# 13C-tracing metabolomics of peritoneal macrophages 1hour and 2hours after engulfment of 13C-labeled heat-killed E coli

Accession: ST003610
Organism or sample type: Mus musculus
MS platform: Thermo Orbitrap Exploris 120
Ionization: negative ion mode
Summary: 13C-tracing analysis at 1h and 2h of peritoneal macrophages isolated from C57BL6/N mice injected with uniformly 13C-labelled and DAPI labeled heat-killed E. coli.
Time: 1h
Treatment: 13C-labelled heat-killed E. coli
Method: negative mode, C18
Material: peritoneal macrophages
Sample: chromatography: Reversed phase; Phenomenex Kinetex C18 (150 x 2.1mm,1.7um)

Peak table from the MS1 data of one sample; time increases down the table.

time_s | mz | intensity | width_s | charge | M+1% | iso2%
218 | 770.529 | 1.1e5 | 3 | - | - | -
218 | 671.297 | 9.8e4 | 4 | - | - | -
218 | 481.116 | 9.7e4 | 3 | - | - | -
218 | 415.211 | 8.3e4 | 2 | - | - | -
218 | 807.490 | 7.9e4 | 2 | - | - | -
219 | 367.246 | 2.1e5 | 7 | - | - | -
219 | 422.151 | 1.7e5 | 1 | - | - | -
219 | 536.406 | 1.5e5 | 4 | - | - | -
219 | 660.381 | 1.2e5 | 9 | - | - | -
219 | 511.334 | 1.1e5 | 3 | - | - | -
219 | 612.387 | 8.1e4 | 2 | - | - | -
219 | 565.245 | 7.9e4 | 2 | - | - | -
219 | 458.261 | 7.5e4 | 2 | - | - | -
219 | 743.543 | 7.5e4 | 4 | - | - | -
219 | 80.280 | 6.9e4 | 2 | - | - | -
219 | 734.534 | 3.2e5 | 11 | 1 | 53 | -
219 | 159.942 | 1.8e5 | 4 | - | - | -
219 | 649.519 | 1.4e5 | 5 | - | - | -
219 | 291.066 | 1.1e5 | 19 | - | - | -
219 | 837.486 | 8.7e4 | 3 | - | - | -
219 | 526.203 | 1.2e5 | 8 | - | - | -
219 | 848.453 | 1.1e5 | 2 | - | - | -
219 | 551.363 | 8.9e4 | 5 | - | - | -
219 | 268.059 | 1.6e5 | 11 | - | - | -
219 | 444.262 | 1.2e5 | 3 | - | - | -
219 | 97.328 | 9.7e4 | 9 | - | - | -
219 | 112.015 | 8.5e4 | 4 | - | - | -
219 | 631.365 | 6.7e4 | 2 | - | - | -
220 | 369.268 | 3.9e5 | 4 | - | - | -
220 | 91.317 | 1.6e5 | 2 | - | - | -
220 | 850.647 | 1.5e5 | 15 | - | - | -
220 | 110.899 | 1.2e5 | 4 | - | - | -
220 | 587.323 | 7.9e4 | 2 | - | - | -
220 | 160.868 | 7.3e4 | 2 | - | - | -
220 | 825.580 | 7.0e4 | 3 | - | - | -
220 | 80.975 | 2.4e5 | 4 | - | - | -
220 | 770.570 | 1.3e5 | 6 | - | - | -
220 | 176.884 | 1.1e5 | 3 | - | - | -
220 | 93.001 | 1.1e5 | 6 | - | - | -
220 | 580.360 | 1.5e5 | 5 | - | - | -
220 | 256.846 | 1.1e5 | 8 | - | - | -
221 | 365.251 | 3.5e5 | 6 | - | - | -
221 | 128.010 | 2.8e5 | 7 | - | - | -
221 | 521.387 | 1.6e5 | 5 | - | - | -
221 | 736.530 | 1.6e5 | 8 | - | - | -
221 | 137.941 | 1.2e5 | 2 | - | - | -
221 | 457.275 | 7.5e4 | 3 | - | - | -
221 | 534.354 | 2.0e5 | 5 | - | - | -
221 | 417.172 | 1.5e5 | 2 | - | - | -
221 | 780.569 | 1.5e5 | 6 | - | - | -
221 | 845.632 | 1.3e5 | 5 | - | - | -
221 | 866.547 | 1.2e5 | 5 | - | - | -
221 | 677.449 | 1.1e5 | 4 | - | - | -
221 | 778.576 | 1.1e5 | 2 | - | - | -
221 | 848.498 | 9.9e4 | 3 | - | - | -
221 | 774.636 | 9.4e4 | 6 | - | - | -
221 | 701.594 | 6.3e5 | 6 | 1 | 51 | 15
221 | 579.358 | 4.0e5 | 5 | - | - | -
221 | 687.579 | 3.9e5 | 5 | 1 | 48 | -
221 | 617.482 | 2.2e5 | 3 | 1 | 45 | -
221 | 656.459 | 1.9e5 | 8 | - | - | -
221 | 91.317 | 1.4e5 | 2 | - | - | -
221 | 846.578 | 1.4e5 | 5 | - | - | -
221 | 700.529 | 1.4e5 | 2 | - | - | -
221 | 597.368 | 1.4e5 | 4 | - | - | -
221 | 770.530 | 1.3e5 | 2 | - | - | -
221 | 929.605 | 1.2e5 | 8 | - | - | -
221 | 585.528 | 1.2e5 | 5 | - | - | -
221 | 389.286 | 9.8e4 | 7 | - | - | -
221 | 922.490 | 9.3e4 | 4 | - | - | -
221 | 392.317 | 8.1e4 | 10 | - | - | -
221 | 840.532 | 5.7e5 | 6 | 1 | 61 | 33
221 | 745.558 | 4.6e5 | 4 | - | - | -
221 | 816.532 | 4.2e5 | 6 | 1 | 54 | -
221 | 241.073 | 4.0e5 | 5 | - | - | -
221 | 453.271 | 3.4e5 | 4 | 1 | 23 | -
221 | 822.580 | 3.3e5 | 21 | - | - | -
221 | 411.170 | 2.7e5 | 5 | - | - | -
221 | 699.478 | 2.7e5 | 2 | - | - | -
221 | 377.299 | 2.6e5 | 6 | - | - | -
221 | 389.323 | 2.0e5 | 6 | - | - | -
221 | 850.560 | 1.4e5 | 4 | - | - | -
221 | 248.582 | 1.4e5 | 7 | - | - | -
221 | 759.618 | 1.4e5 | 4 | - | - | -
221 | 716.524 | 1.3e5 | 3 | - | - | -
221 | 698.471 | 1.3e5 | 3 | - | - | -
221 | 794.570 | 1.2e5 | 2 | - | - | -
221 | 461.349 | 1.1e5 | 5 | - | - | -
221 | 698.513 | 1.0e5 | 4 | - | - | -
221 | 293.176 | 9.5e4 | 4 | - | - | -
221 | 255.088 | 9.3e4 | 4 | - | - | -
221 | 80.280 | 7.5e4 | 2 | - | - | -
221 | 782.546 | 6.7e4 | 2 | - | - | -
222 | 329.288 | 5.1e5 | 4 | - | - | -
222 | 737.537 | 4.9e5 | 8 | 1 | 37 | 29
222 | 774.545 | 4.2e5 | 20 | - | - | -
222 | 285.083 | 3.9e5 | 19 | - | - | -
222 | 365.164 | 3.6e5 | 5 | - | - | -
222 | 116.932 | 2.3e5 | 2 | - | - | -
222 | 200.986 | 1.9e5 | 2 | - | - | -
222 | 686.471 | 1.5e5 | 2 | 2 | 96 | -
222 | 273.979 | 1.1e5 | 8 | - | - | -
222 | 389.331 | 1.1e5 | 4 | - | - | -
222 | 313.114 | 9.8e4 | 2 | - | - | -
222 | 898.490 | 9.6e4 | 8 | - | - | -
222 | 371.138 | 9.1e4 | 6 | - | - | -
222 | 756.591 | 8.0e4 | 3 | - | - | -
222 | 128.035 | 3.7e5 | 3 | - | - | -
222 | 331.284 | 2.0e5 | 6 | - | - | -
222 | 407.266 | 1.8e5 | 6 | - | - | -
222 | 353.032 | 1.7e5 | 7 | - | - | -
222 | 611.329 | 1.6e5 | 5 | - | - | -
222 | 754.552 | 1.1e5 | 2 | - | - | -
222 | 711.477 | 1.0e5 | 2 | - | - | -
222 | 116.934 | 9.1e4 | 4 | - | - | -
222 | 443.142 | 8.7e4 | 3 | - | - | -
222 | 215.093 | 8.2e4 | 4 | - | - | -
222 | 735.521 | 8.0e4 | 4 | - | - | -
222 | 103.040 | 5.8e5 | 2 | - | - | -
222 | 232.925 | 5.4e5 | 2 | - | - | -
222 | 88.004 | 4.7e5 | 3 | - | - | -
222 | 116.926 | 4.7e5 | 5 | - | - | -
222 | 750.546 | 4.0e5 | 5 | 1 | 53 | -
222 | 425.186 | 3.7e5 | 6 | - | - | -
222 | 75.009 | 2.9e5 | 2 | - | - | -
222 | 101.024 | 2.8e5 | 5 | - | - | -
222 | 849.642 | 2.8e5 | 4 | - | - | -
222 | 94.981 | 2.6e5 | 2 | - | - | -
222 | 132.954 | 2.3e5 | 4 | - | - | -
222 | 361.278 | 1.9e5 | 5 | - | - | -
222 | 121.030 | 1.7e5 | 6 | - | - | -
222 | 468.136 | 1.6e5 | 2 | - | - | -
222 | 310.902 | 1.5e5 | 1 | - | - | -
222 | 161.046 | 1.5e5 | 4 | - | - | -
222 | 685.463 | 1.5e5 | 1 | - | - | -
222 | 467.232 | 1.5e5 | 3 | - | - | -
222 | 161.100 | 1.4e5 | 4 | - | - | -
222 | 712.486 | 1.4e5 | 4 | - | - | -
222 | 754.576 | 1.3e5 | 4 | - | - | -
222 | 701.512 | 1.3e5 | 2 | - | - | -
222 | 830.590 | 1.3e5 | 3 | - | - | -
222 | 123.984 | 1.2e5 | 2 | - | - | -
222 | 647.466 | 1.2e5 | 1 | - | - | -
222 | 215.033 | 1.2e5 | 3 | - | - | -
222 | 231.087 | 1.1e5 | 4 | - | - | -
222 | 375.278 | 1.0e5 | 3 | - | - | -
222 | 237.098 | 9.0e4 | 14 | - | - | -
222 | 852.506 | 8.5e4 | 3 | - | - | -
222 | 265.947 | 8.5e4 | 4 | - | - | -
222 | 259.119 | 8.3e4 | 4 | - | - | -
222 | 116.035 | 8.0e4 | 4 | - | - | -
222 | 725.495 | 7.8e4 | 2 | - | - | -
222 | 836.545 | 5.9e5 | 2 | 1 | 52 | -
222 | 130.957 | 5.7e5 | 7 | - | - | -
222 | 871.691 | 4.8e5 | 3 | 1 | 46 | -
222 | 116.972 | 4.5e5 | 2 | - | - | -
222 | 834.530 | 4.4e5 | 2 | 1 | 57 | -
222 | 864.576 | 4.3e5 | 2 | 1 | 48 | -
222 | 818.592 | 4.3e5 | 3 | 1 | 52 | -
222 | 287.994 | 4.2e5 | 5 | - | - | -
222 | 172.958 | 4.1e5 | 1 | - | - | -
222 | 844.608 | 3.9e5 | 2 | 1 | 46 | -
222 | 762.530 | 3.2e5 | 2 | 1 | 40 | -
222 | 814.561 | 3.1e5 | 1 | - | - | -
222 | 341.109 | 2.9e5 | 2 | - | - | -
222 | 857.675 | 2.6e5 | 2 | 1 | 51 | -
222 | 673.463 | 2.4e5 | 2 | 2 | 93 | -
222 | 747.565 | 2.3e5 | 3 | - | - | -
222 | 470.152 | 2.3e5 | 1 | - | - | -
222 | 401.130 | 2.2e5 | 2 | - | - | -
222 | 761.582 | 2.1e5 | 3 | - | - | -
222 | 734.498 | 2.0e5 | 2 | 1 | 53 | -
222 | 299.045 | 2.0e5 | 4 | - | - | -
222 | 816.576 | 1.9e5 | 2 | - | - | -
222 | 72.993 | 1.9e5 | 4 | - | - | -
222 | 239.094 | 1.9e5 | 3 | - | - | -
222 | 841.578 | 1.8e5 | 2 | - | - | -
222 | 792.576 | 1.7e5 | 2 | - | - | -
222 | 403.325 | 1.7e5 | 6 | - | - | -
222 | 817.580 | 1.7e5 | 2 | - | - | -
222 | 698.973 | 1.6e5 | 1 | - | - | -
222 | 387.115 | 1.6e5 | 2 | - | - | -
222 | 117.019 | 1.6e5 | 6 | - | - | -
222 | 821.629 | 1.6e5 | 3 | - | - | -
222 | 845.675 | 1.5e5 | 3 | - | - | -
222 | 831.461 | 1.5e5 | 1 | 2 | 132 | -
222 | 832.606 | 1.5e5 | 4 | - | - | -
222 | 746.561 | 1.4e5 | 3 | - | - | -
222 | 459.045 | 1.4e5 | 2 | - | - | -
222 | 154.947 | 1.4e5 | 2 | - | - | -
222 | 673.481 | 1.3e5 | 3 | - | - | -
222 | 221.067 | 1.3e5 | 2 | - | - | -
222 | 187.061 | 1.3e5 | 5 | - | - | -
222 | 115.040 | 1.3e5 | 42 | - | - | -
222 | 509.342 | 1.2e5 | 2 | - | - | -
222 | 758.497 | 1.2e5 | 1 | - | - | -
222 | 97.328 | 1.1e5 | 3 | - | - | -
222 | 176.884 | 1.0e5 | 2 | - | - | -
222 | 87.617 | 1.0e5 | 1 | - | - | -
222 | 210.932 | 1.0e5 | 4 | - | - | -
222 | 87.393 | 9.9e4 | 1 | - | - | -
222 | 171.048 | 9.1e4 | 2 | - | - | -
222 | 145.033 | 8.9e4 | 4 | - | - | -
222 | 560.331 | 8.3e4 | 2 | - | - | -
222 | 905.606 | 7.9e4 | 2 | - | - | -
222 | 300.098 | 6.9e4 | 3 | - | - | -
223 | 449.295 | 3.1e5 | 3 | - | - | -
223 | 535.413 | 3.0e5 | 4 | - | - | -
223 | 174.887 | 2.8e5 | 21 | - | - | -
223 | 160.935 | 2.8e5 | 2 | - | - | -
223 | 389.292 | 2.7e5 | 9 | - | - | -
223 | 263.950 | 2.6e5 | 4 | - | - | -
223 | 945.510 | 2.4e5 | 1 | - | - | -
223 | 389.326 | 2.3e5 | 6 | - | - | -
223 | 558.333 | 2.2e5 | 2 | - | - | -
223 | 804.575 | 2.0e5 | 4 | 1 | 40 | -
223 | 208.935 | 2.0e5 | 4 | - | - | -
223 | 96.922 | 1.8e5 | 10 | - | - | -
223 | 256.236 | 1.7e5 | 14 | - | - | -
223 | 207.106 | 1.5e5 | 5 | - | - | -
223 | 844.489 | 1.5e5 | 2 | - | - | -
223 | 435.044 | 1.4e5 | 1 | - | - | -
223 | 870.623 | 1.3e5 | 2 | - | - | -
223 | 838.955 | 1.3e5 | 2 | 2 | 72 | -
223 | 173.046 | 9.2e4 | 4 | - | - | -
223 | 201.077 | 8.7e4 | 4 | - | - | -
223 | 437.042 | 8.5e4 | 2 | - | - | -
223 | 203.056 | 6.5e4 | 2 | - | - | -
223 | 959.020 | 2.9e5 | 3 | - | - | -
223 | 378.294 | 2.0e5 | 4 | - | - | -
223 | 547.422 | 1.6e5 | 7 | - | - | -
223 | 306.197 | 1.6e5 | 5 | - | - | -
223 | 145.051 | 1.6e5 | 4 | - | - | -
223 | 152.884 | 1.5e5 | 3 | - | - | -
223 | 159.066 | 1.2e5 | 5 | - | - | -
223 | 846.503 | 8.8e4 | 1 | - | - | -
223 | 150.887 | 2.0e5 | 2 | - | - | -
223 | 284.775 | 8.7e4 | 1 | - | - | -
223 | 121.016 | 8.5e4 | 58 | - | - | -
223 | 842.981 | 7.8e4 | 3 | - | - | -
224 | 194.906 | 6.1e5 | 2 | - | - | -
224 | 100.934 | 3.8e5 | 2 | - | - | -
224 | 187.098 | 3.2e5 | 3 | - | - | -
224 | 582.378 | 3.0e5 | 3 | 1 | 35 | -
224 | 173.082 | 1.9e5 | 4 | - | - | -
224 | 144.923 | 1.5e5 | 2 | - | - | -
224 | 568.362 | 1.5e5 | 4 | 1 | 31 | -
224 | 762.585 | 9.9e4 | 3 | - | - | -
224 | 958.518 | 3.5e5 | 3 | - | - | -
224 | 65.015 | 2.9e5 | 12 | - | - | -
224 | 270.798 | 2.5e5 | 3 | - | - | -
224 | 946.012 | 1.6e5 | 2 | - | - | -
224 | 138.971 | 6.6e4 | 2 | - | - | -
224 | 212.839 | 5.7e4 | 2 | - | - | -
224 | 268.801 | 3.6e5 | 3 | - | - | -
224 | 115.921 | 1.9e5 | 2 | - | - | -
224 | 326.760 | 1.3e5 | 2 | - | - | -
224 | 966.515 | 1.2e5 | 2 | 2 | 90 | -
224 | 255.822 | 1.2e5 | 2 | - | - | -
224 | 210.842 | 1.2e5 | 4 | - | - | -
224 | 272.795 | 1.2e5 | 4 | - | - | -
224 | 328.757 | 1.1e5 | 2 | - | - | -
224 | 257.819 | 9.5e4 | 1 | - | - | -
224 | 502.633 | 8.5e4 | 1 | - | - | -
224 | 444.674 | 8.2e4 | 1 | - | - | -
224 | 203.092 | 7.8e4 | 1 | - | - | -
224 | 162.842 | 6.5e4 | 1 | - | - | -
224 | 343.995 | 3.8e5 | 3 | - | - | -
224 | 122.072 | 2.4e5 | 3 | - | - | -
224 | 266.804 | 2.2e5 | 3 | - | - | -
224 | 156.991 | 1.9e5 | 2 | - | - | -
224 | 102.957 | 1.7e5 | 5 | - | - | -
224 | 197.808 | 1.6e5 | 3 | - | - | -
224 | 223.020 | 1.2e5 | 1 | - | - | -
224 | 162.931 | 9.4e4 | 2 | - | - | -
224 | 197.902 | 9.3e4 | 2 | - | - | -
224 | 237.916 | 8.5e4 | 2 | - | - | -
224 | 946.514 | 7.5e4 | 2 | - | - | -
224 | 386.715 | 7.2e4 | 1 | - | - | -
224 | 324.763 | 6.3e4 | 2 | - | - | -
224 | 201.113 | 6.1e4 | 2 | - | - | -
225 | 236.916 | 6.0e5 | 1 | - | - | -
225 | 238.912 | 5.6e5 | 1 | - | - | -
225 | 290.903 | 3.9e5 | 1 | - | - | -
225 | 292.900 | 2.3e5 | 1 | - | - | -
225 | 132.953 | 2.1e5 | 2 | - | - | -
225 | 119.947 | 1.2e5 | 3 | - | - | -
225 | 228.126 | 1.0e5 | 2 | - | - | -
225 | 384.718 | 8.1e4 | 2 | - | - | -
225 | 142.975 | 5.9e4 | 3 | - | - | -
225 | 214.922 | 3.0e5 | 3 | - | - | -
225 | 520.950 | 1.2e5 | 3 | - | - | -
225 | 354.861 | 1.2e5 | 4 | - | - | -
225 | 202.890 | 1.1e5 | 2 | - | - | -
225 | 216.919 | 9.4e4 | 3 | - | - | -
225 | 514.962 | 8.3e4 | 3 | - | - | -
225 | 136.946 | 8.2e4 | 2 | - | - | -
225 | 356.858 | 7.6e4 | 3 | - | - | -
225 | 457.247 | 7.1e4 | 2 | - | - | -
225 | 215.129 | 6.9e4 | 2 | - | - | -
225 | 202.892 | 6.4e4 | 2 | - | - | -
225 | 119.924 | 4.2e5 | 1 | - | - | -
225 | 123.902 | 3.1e5 | 6 | - | - | -
225 | 470.254 | 1.6e5 | 2 | 2 | 39 | -
225 | 125.900 | 1.5e5 | 5 | - | - | -
225 | 171.103 | 1.5e5 | 3 | - | - | -
225 | 404.208 | 1.1e5 | 1 | - | - | -
225 | 120.923 | 1.0e5 | 1 | - | - | -
225 | 347.003 | 1.0e5 | 3 | - | - | -
225 | 174.954 | 9.3e4 | 4 | - | - | -
225 | 95.025 | 5.8e4 | 2 | - | - | -
225 | 136.895 | 5.8e4 | 1 | - | - | -
225 | 299.099 | 6.4e5 | 16 | - | - | -
225 | 238.892 | 4.6e5 | 2 | - | - | -
225 | 538.751 | 4.5e5 | 1 | 1 | 46 | 63
225 | 482.255 | 4.1e5 | 4 | 2 | 66 | -
225 | 100.968 | 3.6e5 | 2 | - | - | -
225 | 382.843 | 3.3e5 | 2 | 1 | 31 | 42
225 | 280.866 | 3.0e5 | 2 | 1 | 26 | -
225 | 466.807 | 2.1e5 | 1 | - | - | -
225 | 420.972 | 1.6e5 | 2 | - | - | -
225 | 234.859 | 1.5e5 | 2 | - | - | -
225 | 522.782 | 1.2e5 | 2 | 1 | 41 | 93
225 | 123.969 | 1.2e5 | 2 | - | - | -
225 | 481.247 | 1.2e5 | 4 | 2 | 53 | -
225 | 414.237 | 1.1e5 | 1 | - | - | -
225 | 260.874 | 1.1e5 | 2 | - | - | -
225 | 242.176 | 1.1e5 | 2 | - | - | -
225 | 236.856 | 1.0e5 | 2 | - | - | -
225 | 458.779 | 9.9e4 | 2 | - | - | -
225 | 243.069 | 9.8e4 | 2 | - | - | -
225 | 504.771 | 9.6e4 | 1 | - | - | -
225 | 154.919 | 9.6e4 | 2 | - | - | -
225 | 293.176 | 8.7e4 | 2 | - | - | -
225 | 85.008 | 7.7e4 | 2 | - | - | -
225 | 292.818 | 7.6e4 | 2 | - | - | -
225 | 584.744 | 6.9e4 | 1 | - | - | -
225 | 352.774 | 6.8e4 | 1 | - | - | -
225 | 402.849 | 6.7e4 | 1 | - | - | -
225 | 124.966 | 6.4e4 | 2 | - | - | -
225 | 324.872 | 5.7e4 | 1 | - | - | -
226 | 558.758 | 3.5e5 | 1 | 1 | 32 | 57
226 | 103.004 | 1.6e5 | 3 | - | - | -
226 | 125.899 | 8.6e4 | 10 | - | - | -
226 | 318.832 | 8.3e4 | 1 | - | - | -
226 | 294.815 | 8.2e4 | 2 | - | - | -
226 | 422.802 | 7.1e4 | 1 | - | - | -
226 | 454.787 | 3.3e5 | 2 | 1 | 28 | 88
226 | 236.817 | 2.7e5 | 3 | - | - | -
226 | 279.870 | 2.4e5 | 2 | - | - | -
226 | 500.779 | 2.4e5 | 1 | 1 | 35 | 85
226 | 478.786 | 2.1e5 | 2 | 1 | 26 | -
226 | 235.820 | 1.6e5 | 4 | - | - | -
226 | 158.993 | 1.5e5 | 4 | - | - | -
226 | 378.795 | 1.4e5 | 1 | - | - | -
226 | 262.909 | 1.1e5 | 2 | - | - | -
226 | 196.885 | 1.0e5 | 2 | - | - | -
226 | 614.733 | 8.9e4 | 1 | - | - | -
226 | 232.826 | 8.8e4 | 3 | - | - | -
226 | 471.263 | 8.6e4 | 5 | 2 | 42 | -
226 | 580.753 | 8.2e4 | 2 | - | - | -
226 | 536.756 | 8.1e4 | 2 | - | - | -
226 | 158.925 | 7.4e4 | 5 | - | - | -
226 | 511.182 | 6.9e4 | 3 | - | - | -
226 | 216.909 | 6.7e4 | 2 | - | - | -
226 | 556.763 | 6.6e4 | 2 | - | - | -
226 | 482.769 | 6.5e4 | 1 | - | - | -
226 | 596.723 | 6.5e4 | 3 | - | - | -
226 | 237.817 | 6.0e4 | 3 | - | - | -
226 | 133.014 | 6.0e4 | 5 | - | - | -
226 | 114.936 | 3.8e5 | 5 | - | - | -
226 | 418.810 | 3.6e5 | 2 | 1 | 32 | 46
226 | 438.817 | 2.4e5 | 2 | 1 | 26 | 57
226 | 156.997 | 1.7e5 | 4 | - | - | -
226 | 322.877 | 1.3e5 | 3 | - | - | -
226 | 616.729 | 1.2e5 | 2 | - | - | -
226 | 199.897 | 1.2e5 | 5 | - | - | -
226 | 181.940 | 1.2e5 | 4 | - | - | -
226 | 442.809 | 1.1e5 | 3 | - | - | -
226 | 300.874 | 9.9e4 | 4 | - | - | -
226 | 158.891 | 8.8e4 | 2 | - | - | -
226 | 99.971 | 8.5e4 | 4 | - | - | -
226 | 144.977 | 7.7e4 | 6 | - | - | -
226 | 520.787 | 6.9e4 | 4 | - | - | -
226 | 143.108 | 6.7e4 | 5 | - | - | -
226 | 343.886 | 6.6e4 | 6 | - | - | -
226 | 462.816 | 6.6e4 | 2 | - | - | -
226 | 578.756 | 6.5e4 | 2 | - | - | -
226 | 594.727 | 6.4e4 | 2 | - | - | -
226 | 300.103 | 5.9e4 | 8 | - | - | -
226 | 157.123 | 3.8e5 | 1 | - | - | -
226 | 96.976 | 2.7e5 | 5 | - | - | -
226 | 280.785 | 2.3e5 | 2 | - | - | -
226 | 116.934 | 2.0e5 | 3 | - | - | -
226 | 572.104 | 1.6e5 | 3 | - | - | -
226 | 274.786 | 1.3e5 | 2 | - | - | -
226 | 276.784 | 1.1e5 | 2 | - | - | -
226 | 161.890 | 9.4e4 | 3 | - | - | -
226 | 483.765 | 9.2e4 | 4 | - | - | -
226 | 182.857 | 8.3e4 | 4 | - | - | -
